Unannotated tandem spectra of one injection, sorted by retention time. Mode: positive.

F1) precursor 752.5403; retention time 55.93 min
> 693.4721	5
> 392.2774	10
> 391.2747	18
> 390.2724	10
> 389.2905	69
> 388.2878	100
> 387.2843	51
> 366.2616	8
> 365.2596	18
> 364.2562	13
> 363.2752	34
> 362.2720	53
> 361.2691	35
> 293.2990	7
> 292.2964	5
> 267.2839	5
> 204.1799	8
> 203.1765	8
> 133.0993	7
> 131.0840	5
> 129.0530	6
> 121.0996	7
> 119.0840	10
> 107.0842	5
> 105.0686	7
> 95.0844	9
> 93.0687	7
> 91.0531	7

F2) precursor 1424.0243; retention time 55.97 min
> 1410.5067	5
> 1372.1548	11
> 1365.9500	16
> 1149.5719	6
> 1094.5448	7
> 873.9670	16
> 761.1373	5
> 720.0807	6
> 718.7023	100
> 706.6176	23
> 377.7280	6
> 363.3060	7

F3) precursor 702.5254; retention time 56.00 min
> 633.2391	5
> 514.8109	5
> 432.3932	4
> 375.6904	5
> 366.2649	10
> 365.2600	14
> 364.2585	8
> 339.2751	51
> 338.2725	100
> 337.2691	60
> 311.2487	5
> 267.2870	4
> 199.8764	4
> 184.0717	14
> 179.0111	5
> 127.8823	4
> 106.9838	4

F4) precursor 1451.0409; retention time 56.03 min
> 1337.4917	16
> 1323.4913	9
> 1306.6534	18
> 1244.4575	9
> 1231.1791	9
> 1197.8934	13
> 1123.5952	9
> 944.9747	9
> 943.7217	19
> 918.7836	24
> 815.4396	8
> 791.3593	8
> 774.7786	17
> 761.6801	100
> 758.6484	20
> 751.5396	29
> 745.6360	68
> 744.6794	99
> 735.5953	15
> 717.6447	21
> 707.9227	24
> 706.4810	45
> 690.3730	44
> 681.7563	11
> 661.4826	9
> 612.2233	8
> 404.2343	9
> 366.9949	11

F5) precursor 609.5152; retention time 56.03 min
> 609.5156	73
> 591.5024	10
> 305.2799	11
> 285.2144	9
> 279.2645	100
> 173.1277	13
> 171.1146	11
> 161.1297	15
> 159.1139	9
> 147.1142	18
> 145.0991	13
> 137.1295	9
> 135.1151	40
> 133.0995	34
> 131.0835	20
> 123.1149	17
> 123.0792	11
> 121.0996	63
> 119.0839	46
> 117.0685	17
> 109.0998	55
> 107.0841	44
> 105.0685	28
> 97.0999	26
> 97.0637	38
> 95.0844	100
> 93.0687	52
> 91.0532	47

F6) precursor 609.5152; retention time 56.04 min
> 591.5982	66
> 573.6498	12
> 563.5399	17
> 535.5746	21
> 527.5894	13
> 523.4455	8
> 517.5510	73
> 451.4195	13
> 439.4244	11
> 311.2242	18
> 307.3099	13
> 305.3122	100
> 303.2146	9
> 289.1288	8
> 285.2585	19
> 277.2812	15
> 267.2201	25
> 233.2171	9
> 203.1801	8
> 199.1074	12
> 187.1629	12
> 185.1457	28
> 177.1239	8
> 175.1231	14
> 161.2023	26
> 157.1689	13
> 147.1076	14
> 135.0577	13

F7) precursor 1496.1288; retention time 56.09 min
> 1436.2238	12
> 944.6752	5
> 918.6967	5
> 917.7466	4
> 775.6606	17
> 774.6964	23
> 762.5987	20
> 761.5992	100
> 760.5908	99
> 750.7981	4
> 749.6924	14
> 748.6547	13
> 736.7557	10
> 735.6062	98
> 734.6340	90

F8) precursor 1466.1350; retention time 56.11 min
> 1407.1135	10
> 1367.2223	4
> 943.8519	18
> 925.7225	11
> 885.8732	12
> 774.6425	27
> 760.7611	70
> 720.5644	9
> 719.4040	4
> 706.5674	100

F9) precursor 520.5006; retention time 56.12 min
> 283.2786	21
> 282.2752	20
> 265.2684	100
> 264.2650	93
> 253.2685	13
> 252.2651	11

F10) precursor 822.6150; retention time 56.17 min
> 763.5894	23
> 640.4994	10
> 639.5022	100
> 615.7937	5
> 558.3268	5
> 184.0947	13

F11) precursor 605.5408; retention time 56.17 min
> 605.5424	100
> 267.2648	10
> 265.2493	26
> 249.2538	3
> 247.2387	11
> 165.1616	6
> 163.1463	5
> 153.1252	5
> 151.1462	7
> 149.1305	16
> 137.1308	12
> 135.1151	33
> 125.1310	4
> 123.1154	26
> 121.0997	32
> 111.1156	23
> 109.0999	51
> 107.0843	10
> 97.1001	41
> 95.0845	77
> 93.0688	9

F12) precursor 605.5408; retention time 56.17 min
> 549.6661	6
> 531.5658	18
> 321.3448	15
> 268.2827	6
> 267.2075	36
> 266.2671	5
> 265.2069	100
> 249.2114	7
> 247.2549	20
> 165.1085	5
> 149.1156	6
> 137.0592	5
> 135.1093	4

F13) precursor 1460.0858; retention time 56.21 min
> 1195.4158	15
> 1179.3417	11
> 1110.4814	11
> 950.9507	7
> 948.7509	8
> 896.7054	6
> 892.4221	4
> 875.3099	27
> 812.1527	6
> 782.6092	37
> 768.8232	88
> 760.6584	44
> 744.6395	55
> 742.6537	60
> 730.7142	13
> 718.7253	100
> 716.5359	61
> 706.5380	9
> 692.7161	52
> 690.6931	16
> 483.0009	9

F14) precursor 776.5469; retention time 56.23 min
> 390.2714	18
> 387.2841	86
> 310.3051	5
> 292.2958	16
> 198.0863	12
> 186.0750	5
> 185.0744	10
> 184.0706	100
> 119.0836	5
> 93.0686	7

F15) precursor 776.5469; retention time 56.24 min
> 758.6243	28
> 391.4381	4
> 390.2452	100
> 387.2878	41

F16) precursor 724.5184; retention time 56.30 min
> 364.2569	42
> 361.2695	100
> 269.2231	11
> 266.2808	28
> 203.1767	24
> 185.1300	5
> 175.1456	5
> 171.1147	7
> 161.1306	5
> 157.0993	7
> 147.1151	8
> 145.0993	5
> 135.1152	6
> 133.0995	15
> 131.0840	10
> 129.0530	16
> 121.0997	14
> 119.0842	19
> 117.0685	8
> 109.0999	7
> 107.0843	10
> 105.0687	13
> 97.0637	6
> 95.0845	14
> 93.0689	12
> 91.0532	13

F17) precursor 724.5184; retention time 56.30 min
> 706.6198	21
> 600.6556	10
> 364.2733	100
> 361.2819	32

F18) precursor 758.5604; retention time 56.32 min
> 699.5737	4
> 634.5634	50
> 630.9527	11
> 612.4763	7
> 605.7938	15
> 604.9807	8
> 534.3363	9
> 463.4450	12
> 447.4299	7
> 446.3308	6
> 428.3158	5
> 293.3414	7
> 292.3368	100
> 283.2359	5
> 236.0483	6
> 228.1240	5
> 197.1801	4
> 184.1606	13

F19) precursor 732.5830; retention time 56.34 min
> 672.3009	7
> 609.5937	25
> 608.5294	24
> 586.7506	8
> 394.1101	4
> 292.3633	17
> 185.0226	10
> 184.0656	100

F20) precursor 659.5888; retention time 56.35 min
> 659.5875	100
> 301.2848	7
> 267.2646	9
> 219.2071	4
> 205.1919	6
> 189.1610	5
> 175.1457	9
> 161.1301	6
> 151.1460	6
> 149.1304	7
> 147.1148	9
> 137.1307	13
> 135.1150	20
> 133.0993	7
> 125.0943	8
> 123.1152	28
> 121.0996	26
> 119.0841	4
> 111.1154	15
> 109.0998	58
> 107.0842	12
> 99.0791	4
> 97.1000	28
> 95.0844	85
> 93.0687	11
> 91.0530	5

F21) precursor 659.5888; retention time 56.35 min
> 617.2421	17
> 604.7097	18
> 603.6588	96
> 585.5945	34
> 567.6003	16
> 393.4129	17
> 378.4320	18
> 375.3304	100
> 357.3599	30
> 342.7004	25
> 341.3663	96
> 333.2903	15
> 319.3620	32
> 317.2928	17
> 302.2991	18
> 301.2367	87
> 265.2476	17
> 249.1909	14
> 237.1001	31
> 235.2686	27
> 233.1761	25
> 217.2257	16
> 213.2624	17
> 199.1711	13
> 195.0548	17
> 189.1439	19
> 175.1621	16
> 149.0941	26

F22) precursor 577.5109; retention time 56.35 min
> 577.5106	100
> 265.2490	22
> 247.2385	9
> 239.2334	13
> 221.2229	3
> 165.1614	5
> 163.1461	4
> 153.1252	3
> 151.1459	6
> 149.1304	9
> 137.1306	8
> 135.1150	18
> 125.1309	3
> 123.1153	17
> 121.0996	17
> 111.1154	10
> 109.0998	35
> 107.0841	5
> 97.1000	19
> 95.0844	48
> 93.0687	5

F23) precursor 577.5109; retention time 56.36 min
> 577.5134	100
> 504.2896	5
> 322.3360	1
> 321.2063	4
> 279.2592	2
> 266.2457	7
> 265.2795	31
> 247.2726	12
> 238.9891	5
> 238.1828	5
> 237.2758	2
> 221.2233	3
> 219.0945	6
> 180.2168	1
> 165.1184	3
> 151.0840	3

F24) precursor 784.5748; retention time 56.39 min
> 761.6483	9
> 725.7128	100
> 724.5361	16
> 638.6299	5
> 500.3840	6
> 486.3454	10
> 485.0585	7

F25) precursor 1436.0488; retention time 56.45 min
> 1298.4485	11
> 577.5110	100
> 321.9867	4
> 184.0708	67

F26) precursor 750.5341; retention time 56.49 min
> 390.2717	41
> 387.2845	99
> 364.2563	21
> 361.2692	100
> 292.2959	19
> 269.2227	10
> 266.2807	10
> 203.1765	23
> 185.0744	13
> 184.0708	81
> 171.1145	7
> 157.0992	7
> 147.1149	10
> 146.9798	8
> 145.0992	8
> 135.1150	9
> 133.0994	16
> 131.0838	13
> 129.0529	14
> 121.0996	15
> 119.0841	23
> 117.0683	10
> 109.0998	10
> 107.0842	13
> 105.0686	14
> 95.0844	19
> 93.0688	14
> 91.0531	15

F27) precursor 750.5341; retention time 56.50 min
> 732.5596	19
> 626.6061	7
> 609.6589	4
> 390.3065	100
> 387.3013	22
> 364.2722	38
> 361.2758	26

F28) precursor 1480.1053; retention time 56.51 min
> 1421.1901	6
> 1420.2560	13
> 944.7747	10
> 943.8507	10
> 901.7340	8
> 801.7343	6
> 800.6960	6
> 788.6977	11
> 787.7079	35
> 786.6549	22
> 776.5604	9
> 775.6389	8
> 774.6978	18
> 762.6843	15
> 761.5853	57
> 760.6333	66
> 748.6110	7
> 745.7207	7
> 744.7472	8
> 735.7430	8
> 734.6808	14
> 733.7465	7
> 732.6689	17
> 720.6426	19
> 719.6858	100
> 718.5870	91
> 693.6707	41
> 692.5895	38

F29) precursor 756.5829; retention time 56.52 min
> 750.2526	18
> 738.9636	9
> 714.4407	19
> 713.5737	47
> 697.6469	86
> 696.8325	17
> 658.5844	10
> 657.7041	20
> 638.2285	19
> 633.6767	100
> 632.7384	42
> 631.4404	10
> 611.3733	18
> 575.4587	7
> 551.8171	10
> 474.4463	11
> 400.0184	6
> 225.1590	10
> 184.0355	38

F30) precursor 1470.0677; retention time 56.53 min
> 1411.0490	5
> 1355.1919	7
> 1298.1698	16
> 1269.5081	9
> 1209.4840	7
> 1112.3003	7
> 703.6913	7
> 618.6917	6
> 219.9387	6
> 216.2102	5
> 185.0738	16
> 184.0706	100
> 105.0653	6
> 99.8900	6

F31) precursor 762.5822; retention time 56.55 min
> 385.2950	6
> 378.2115	14
> 186.0811	12
> 185.0047	29
> 183.9939	100

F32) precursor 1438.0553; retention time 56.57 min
> 1376.5513	6
> 1297.6410	13
> 1268.9486	16
> 1191.4307	7
> 1184.1119	5
> 1162.1289	7
> 1128.3785	6
> 1082.1250	5
> 1033.1664	7
> 860.2236	6
> 823.5425	6
> 816.0164	7
> 579.5250	10
> 578.5099	12
> 577.5039	9
> 544.1442	6
> 462.3123	5
> 320.0348	6
> 308.3390	5
> 184.0707	100
> 138.9712	6
> 137.8615	5

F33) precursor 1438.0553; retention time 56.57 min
> 1420.5760	13
> 1410.3462	5
> 1377.6600	6
> 1247.0308	4
> 1093.7137	13
> 1079.6925	5
> 1008.9607	9
> 903.9603	12
> 890.2521	12
> 876.7498	15
> 842.9648	13
> 761.5476	5
> 748.7815	7
> 747.2155	15
> 746.5516	12
> 745.4536	8
> 744.6326	25
> 733.7435	28
> 720.5169	46
> 719.6357	43
> 718.5653	63
> 708.5168	16
> 706.5842	40
> 705.7495	9
> 578.6801	100
> 577.5768	18

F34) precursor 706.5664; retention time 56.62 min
> 583.5305	13
> 582.6018	7
> 439.3497	7
> 420.3842	11
> 266.2636	85
> 184.0699	100
> 166.0774	5

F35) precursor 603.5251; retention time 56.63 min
> 603.5265	100
> 265.2492	52
> 247.2388	23
> 191.1764	5
> 177.1613	5
> 167.1408	4
> 165.1616	9
> 163.1460	14
> 153.1254	6
> 151.1461	10
> 149.1305	30
> 137.1306	10
> 135.1151	57
> 125.1309	4
> 123.1153	25
> 121.0997	56
> 113.0948	5
> 111.1155	25
> 111.0790	5
> 109.0999	61
> 107.0843	20
> 97.1001	49
> 97.0637	4
> 95.0844	88
> 93.0688	18

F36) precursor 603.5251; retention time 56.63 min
> 529.5428	20
> 321.2888	31
> 266.2110	4
> 265.2420	100
> 247.2272	21
> 163.1271	4
> 149.0928	6
> 135.0515	5

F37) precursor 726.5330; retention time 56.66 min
> 708.6068	15
> 585.5408	12
> 390.2847	100
> 388.2934	6
> 364.2582	6
> 337.2734	20

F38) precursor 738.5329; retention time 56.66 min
> 378.2718	41
> 375.2842	5
> 361.2692	100
> 349.2693	5
> 280.2963	20
> 269.2228	10
> 203.1766	21
> 186.0749	6
> 185.0743	8
> 184.0708	22
> 171.1145	6
> 161.1304	5
> 157.0991	6
> 147.1148	7
> 145.0993	6
> 135.1151	6
> 133.0994	13
> 131.0839	8
> 129.0530	14
> 121.0996	11
> 119.0841	17
> 117.0684	6
> 109.0998	7
> 107.0842	9
> 105.0686	10
> 95.0844	12
> 93.0688	9
> 91.0531	11

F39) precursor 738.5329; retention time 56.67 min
> 696.4298	100
> 679.4957	55
> 675.0963	18
> 615.6987	57
> 613.5162	43
> 558.9767	29
> 557.9467	29
> 476.2953	65
> 410.4132	12
> 378.4136	34
> 327.3698	35
> 265.2812	13
> 264.1738	55
> 261.0865	12
> 204.8638	36
> 184.9627	12

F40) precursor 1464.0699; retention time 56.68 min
> 1450.1436	8
> 1158.1407	6
> 944.8728	9
> 901.7672	16
> 856.5603	14
> 790.9575	48
> 770.1166	5
> 759.8805	10
> 746.7772	18
> 745.6917	60
> 739.5608	32
> 732.7203	100
> 720.7068	74
> 719.6742	35
> 718.7263	15
> 688.0227	29
> 610.7375	22
> 604.6549	24
> 578.8652	21
> 471.4792	7
> 389.1816	9
> 383.2331	8

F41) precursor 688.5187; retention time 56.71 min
> 364.2566	14
> 350.2408	6
> 339.2849	37
> 325.2697	100
> 311.2541	7
> 266.2806	8
> 135.1150	6
> 121.0997	5
> 97.1000	4
> 95.0844	6

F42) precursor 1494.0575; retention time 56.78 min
> 1434.1570	10
> 944.7236	10
> 943.8488	11
> 916.7897	5
> 801.6926	4
> 787.7068	17
> 786.7345	13
> 775.7063	16
> 774.7257	21
> 762.6519	14
> 761.6384	66
> 760.6565	100
> 748.6466	12
> 747.6430	11
> 746.6987	14
> 734.6626	56
> 733.6344	98
> 732.6426	90
> 707.5931	13
> 706.6110	20

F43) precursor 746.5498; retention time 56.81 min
> 605.5321	24
> 185.0743	12
> 184.0707	100

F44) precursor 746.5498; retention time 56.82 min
> 605.5540	100
> 604.6412	27
> 603.6362	10
> 183.9948	11

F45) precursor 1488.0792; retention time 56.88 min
> 770.8508	6
> 745.9923	5
> 744.5619	67
> 718.7424	16
> 603.6497	100

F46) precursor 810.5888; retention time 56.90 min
> 751.6985	19
> 648.7188	63
> 632.7345	10
> 630.6696	100
> 618.8192	4
> 184.0904	36

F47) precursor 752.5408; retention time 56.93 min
> 393.2918	11
> 389.2906	80
> 388.2877	100
> 387.2843	50
> 366.2619	13
> 365.2592	21
> 364.2568	18
> 363.2843	20
> 361.2606	20
> 360.2566	32
> 359.2536	16
> 295.3150	12
> 267.2838	19
> 266.2804	21
> 184.0705	24
> 145.0990	17
> 135.1151	11
> 133.0993	20
> 131.0838	24
> 129.0530	11
> 121.0994	19
> 119.0840	24
> 109.0998	13
> 107.0842	23
> 105.0686	16
> 95.0844	25
> 93.0687	22
> 91.0531	29

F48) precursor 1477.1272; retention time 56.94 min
> 1419.2852	12
> 969.8893	5
> 943.7670	11
> 800.7117	6
> 786.7720	30
> 774.7331	14
> 760.6509	71
> 759.9293	7
> 758.7697	5
> 746.6639	11
> 745.6758	13
> 744.7000	27
> 734.6129	11
> 733.7069	8
> 732.6433	27
> 719.6409	5
> 718.6517	100
> 718.0411	14
> 692.5485	40
> 690.9175	5

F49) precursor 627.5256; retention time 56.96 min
> 627.5256	34
> 395.3102	10
> 341.3008	100
> 269.2229	5
> 267.2649	6
> 203.1765	23
> 175.1457	5
> 171.1144	6
> 161.1304	5
> 157.0992	6
> 147.1148	9
> 145.0993	6
> 137.1306	5
> 135.1151	5
> 133.0995	21
> 131.0839	10
> 123.1153	13
> 121.0996	11
> 119.0841	28
> 117.0684	10
> 111.1155	7
> 109.0999	23
> 107.0842	10
> 105.0686	21
> 97.1000	13
> 95.0844	37
> 93.0688	13
> 91.0532	24

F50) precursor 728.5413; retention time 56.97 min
> 701.0463	4
> 685.0596	4
> 671.1555	4
> 669.4747	15
> 603.5023	6
> 523.5067	5
> 521.7529	4
> 478.1544	4
> 389.2283	5
> 366.2623	12
> 365.2906	78
> 364.2875	100
> 363.2843	70
> 339.2758	11
> 338.2728	15
> 337.2681	11
> 295.1428	5
> 293.0589	5
> 266.2756	5
> 231.2226	5
> 226.7541	5
> 220.2048	5
> 184.0706	18
> 146.9797	6
> 109.0991	7
> 95.0842	6

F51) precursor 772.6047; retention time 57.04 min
> 729.5597	27
> 631.5516	14
> 186.0612	7
> 185.0183	21
> 184.0072	100

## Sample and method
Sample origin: Homo sapiens
Instrument: LTQ Orbitrap Velos
Study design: Human Calu-3 lung cells were infected with pandemic H1N1 influenza virus (Cal04) or mock-infected, and lipids were profiled over a time course. Five biological replicates per condition and time point were collected.
Treatment: mock infection
Method: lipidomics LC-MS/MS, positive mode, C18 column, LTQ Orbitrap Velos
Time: 24 h
Material: cultured lung cells, lipid extract
Extract: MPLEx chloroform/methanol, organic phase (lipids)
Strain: Calu-3
Title: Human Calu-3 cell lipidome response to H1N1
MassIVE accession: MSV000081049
